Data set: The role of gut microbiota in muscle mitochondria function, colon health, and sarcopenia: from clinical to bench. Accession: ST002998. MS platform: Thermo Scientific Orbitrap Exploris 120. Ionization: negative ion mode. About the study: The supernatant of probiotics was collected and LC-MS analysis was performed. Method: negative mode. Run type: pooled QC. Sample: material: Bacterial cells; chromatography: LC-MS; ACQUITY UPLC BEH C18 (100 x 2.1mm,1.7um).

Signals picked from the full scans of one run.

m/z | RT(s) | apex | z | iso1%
239.0 | 247 | 2.2e6 | 1 | 6
189.1 | 247 | 1.0e6 | - | -
463.2 | 247 | 9.5e5 | 1 | 23
174.9 | 247 | 9.0e5 | - | -
462.2 | 247 | 8.9e5 | - | -
216.9 | 247 | 8.3e5 | - | -
644.3 | 247 | 6.6e5 | 1 | 45
357.2 | 247 | 2.5e5 | - | -
558.2 | 247 | 2.3e5 | - | -
561.1 | 247 | 2.3e5 | - | -
671.2 | 247 | 2.2e5 | - | -
288.0 | 247 | 1.9e5 | - | -
324.5 | 247 | 1.4e5 | - | -
771.8 | 247 | 1.2e5 | - | -
410.1 | 247 | 1.2e5 | - | -
800.3 | 247 | 1.1e5 | - | -
307.0 | 248 | 1.7e6 | - | -
371.2 | 248 | 1.4e6 | 1 | 15
256.1 | 248 | 1.1e6 | - | -
324.0 | 248 | 6.5e5 | - | -
259.0 | 248 | 5.0e5 | - | -
556.2 | 248 | 4.9e5 | - | -
377.1 | 248 | 4.7e5 | 1 | 17
444.2 | 248 | 4.4e5 | - | -
469.1 | 248 | 4.4e5 | - | -
443.1 | 248 | 4.2e5 | - | -
717.3 | 248 | 1.9e5 | - | -
181.0 | 248 | 1.8e5 | - | -
649.1 | 248 | 1.8e5 | - | -
722.4 | 248 | 1.8e5 | 1 | 37
370.1 | 248 | 1.8e5 | - | -
567.1 | 248 | 1.7e5 | - | -
722.9 | 248 | 1.3e5 | - | -
772.3 | 248 | 1.2e5 | - | -
358.7 | 248 | 1.2e5 | - | -
830.4 | 248 | 7.6e4 | - | -
269.0 | 248 | 1.1e6 | - | -
215.0 | 248 | 9.8e5 | - | -
572.2 | 248 | 6.5e5 | - | -
417.0 | 248 | 4.6e5 | - | -
592.2 | 248 | 4.5e5 | 1 | 26
499.2 | 248 | 4.3e5 | - | -
433.2 | 248 | 3.9e5 | - | -
597.2 | 248 | 3.5e5 | 1 | 61
762.4 | 248 | 3.5e5 | 1 | 45
457.2 | 248 | 2.2e5 | - | -
718.3 | 248 | 2.0e5 | - | -
718.8 | 248 | 1.6e5 | - | -
455.1 | 248 | 1.3e5 | - | -
137.0 | 248 | 1.3e5 | - | -
600.2 | 248 | 1.2e5 | - | -
212.1 | 248 | 1.1e5 | - | -
615.3 | 248 | 1.1e5 | - | -
785.4 | 248 | 8.2e4 | - | -
558.2 | 249 | 2.6e6 | - | -
566.3 | 249 | 1.4e6 | 1 | 21
502.2 | 249 | 1.2e6 | 1 | 27
384.2 | 249 | 1.0e6 | 1 | 20
566.8 | 249 | 7.6e5 | - | -
347.1 | 249 | 5.9e5 | 1 | 20
379.1 | 249 | 5.6e5 | - | -
344.1 | 249 | 4.9e5 | - | -
426.6 | 249 | 4.3e5 | - | -
489.2 | 249 | 3.8e5 | - | -
694.3 | 249 | 3.6e5 | 1 | 46
623.8 | 249 | 2.6e5 | - | -
441.2 | 249 | 2.3e5 | - | -
207.0 | 249 | 1.9e5 | - | -
314.1 | 249 | 1.8e5 | - | -
765.3 | 249 | 1.7e5 | - | -
624.3 | 249 | 1.6e5 | - | -
424.7 | 249 | 1.4e5 | - | -
382.1 | 249 | 1.3e5 | - | -
433.6 | 249 | 1.2e5 | - | -
622.3 | 249 | 1.1e5 | - | -
448.2 | 249 | 8.8e4 | - | -
791.3 | 249 | 8.7e4 | - | -
360.1 | 250 | 1.5e6 | - | -
343.0 | 250 | 1.2e6 | - | -
404.1 | 250 | 8.0e5 | 1 | 26
334.1 | 250 | 7.3e5 | - | -
647.2 | 250 | 4.8e5 | - | -
458.1 | 250 | 4.7e5 | - | -
365.1 | 250 | 4.5e5 | - | -
418.1 | 250 | 4.4e5 | - | -
415.1 | 250 | 3.2e5 | - | -
533.2 | 250 | 3.0e5 | - | -
388.1 | 250 | 2.9e5 | - | -
655.8 | 250 | 2.7e5 | - | -
247.1 | 250 | 2.4e5 | - | -
458.6 | 250 | 2.3e5 | - | -
381.0 | 250 | 2.2e5 | - | -
576.3 | 250 | 1.9e5 | - | -
472.2 | 250 | 1.3e5 | - | -
758.3 | 250 | 1.3e5 | - | -
390.1 | 250 | 1.3e5 | - | -
414.2 | 250 | 1.3e5 | - | -
205.0 | 250 | 1.2e5 | - | -
770.9 | 250 | 1.2e5 | - | -
759.3 | 250 | 1.1e5 | - | -
628.3 | 250 | 1.1e5 | - | -
706.3 | 250 | 9.8e4 | - | -
883.4 | 250 | 9.1e4 | - | -
267.1 | 250 | 8.7e4 | - | -
461.2 | 250 | 1.8e6 | - | -
277.0 | 250 | 1.2e6 | - | -
345.1 | 250 | 8.5e5 | - | -
353.1 | 250 | 7.6e5 | - | -
642.3 | 250 | 6.1e5 | 1 | 34
409.1 | 250 | 5.5e5 | - | -
79.0 | 250 | 5.3e5 | - | -
233.0 | 250 | 3.7e5 | - | -
352.1 | 250 | 3.7e5 | - | -
432.1 | 250 | 2.8e5 | - | -
349.1 | 250 | 2.4e5 | - | -
541.2 | 250 | 2.4e5 | - | -
436.2 | 250 | 1.7e5 | - | -
525.2 | 250 | 1.5e5 | - | -
494.1 | 250 | 1.4e5 | - | -
697.3 | 250 | 1.2e5 | - | -
536.2 | 250 | 1.1e5 | - | -
710.8 | 250 | 1.0e5 | - | -
342.1 | 250 | 1.0e5 | - | -
771.4 | 250 | 7.3e4 | - | -
374.1 | 251 | 1.0e6 | - | -
263.0 | 251 | 7.6e5 | - | -
306.1 | 251 | 6.1e5 | - | -
460.2 | 251 | 6.0e5 | - | -
262.1 | 251 | 4.6e5 | - | -
419.1 | 251 | 3.9e5 | - | -
856.4 | 251 | 3.1e5 | 1 | 48
413.2 | 251 | 2.4e5 | - | -
713.3 | 251 | 2.1e5 | - | -
513.1 | 251 | 2.0e5 | - | -
663.3 | 251 | 1.7e5 | - | -
427.7 | 251 | 1.6e5 | - | -
398.2 | 251 | 1.6e5 | - | -
585.2 | 251 | 1.3e5 | - | -
428.2 | 251 | 1.1e5 | - | -
537.2 | 251 | 8.3e4 | - | -
744.3 | 251 | 7.5e4 | - | -
333.1 | 252 | 1.8e6 | - | -
497.1 | 252 | 6.7e5 | 1 | 21
532.2 | 252 | 6.7e5 | - | -
359.1 | 252 | 3.4e5 | - | -
363.7 | 252 | 2.5e5 | - | -
437.6 | 252 | 2.3e5 | - | -
504.2 | 252 | 2.1e5 | - | -
539.3 | 252 | 1.9e5 | - | -
562.2 | 252 | 1.8e5 | - | -
343.2 | 252 | 1.7e5 | - | -
394.6 | 252 | 1.1e5 | - | -
641.2 | 252 | 1.0e5 | - | -
790.3 | 252 | 7.8e4 | - | -
327.6 | 252 | 1.2e6 | - | -
365.1 | 252 | 1.1e6 | 1 | 14
339.0 | 252 | 5.9e5 | - | -
503.7 | 252 | 5.4e5 | - | -
283.3 | 252 | 3.0e5 | 1 | 19
446.7 | 252 | 2.5e5 | - | -
630.2 | 252 | 2.4e5 | - | -
847.9 | 252 | 2.0e5 | - | -
847.4 | 252 | 2.0e5 | - | -
567.8 | 252 | 1.8e5 | - | -
827.3 | 252 | 1.7e5 | - | -
440.7 | 252 | 1.4e5 | - | -
660.3 | 252 | 1.4e5 | - | -
499.7 | 252 | 1.4e5 | - | -
677.2 | 252 | 1.3e5 | - | -
867.4 | 252 | 1.1e5 | 1 | 46
893.4 | 252 | 1.0e5 | - | -
122.0 | 252 | 9.2e4 | - | -
612.3 | 252 | 7.8e4 | - | -
246.1 | 253 | 8.4e5 | - | -
496.2 | 253 | 4.4e5 | - | -
447.2 | 253 | 3.9e5 | - | -
446.2 | 253 | 3.8e5 | 1 | 41
446.6 | 253 | 3.1e5 | - | -
647.8 | 253 | 2.8e5 | 1 | 29
650.3 | 253 | 2.7e5 | - | -
629.3 | 253 | 2.6e5 | - | -
781.4 | 253 | 2.2e5 | 1 | 47
245.0 | 253 | 2.1e5 | - | -
700.3 | 253 | 1.9e5 | - | -
589.3 | 253 | 1.5e5 | 1 | 41
799.4 | 253 | 1.2e5 | - | -
614.3 | 253 | 1.1e5 | - | -
466.2 | 253 | 1.0e5 | - | -
717.3 | 253 | 9.3e4 | - | -
229.0 | 253 | 9.3e4 | - | -
512.2 | 253 | 9.2e4 | - | -
568.3 | 253 | 8.7e4 | 1 | 58
571.2 | 253 | 8.3e4 | - | -
522.7 | 253 | 7.8e4 | - | -
549.2 | 254 | 2.0e6 | 1 | 24
734.3 | 254 | 1.8e6 | 1 | 31
274.1 | 254 | 1.8e6 | - | -
429.1 | 254 | 5.9e5 | 1 | 36
351.1 | 254 | 4.0e5 | - | -
282.0 | 254 | 2.3e5 | - | -
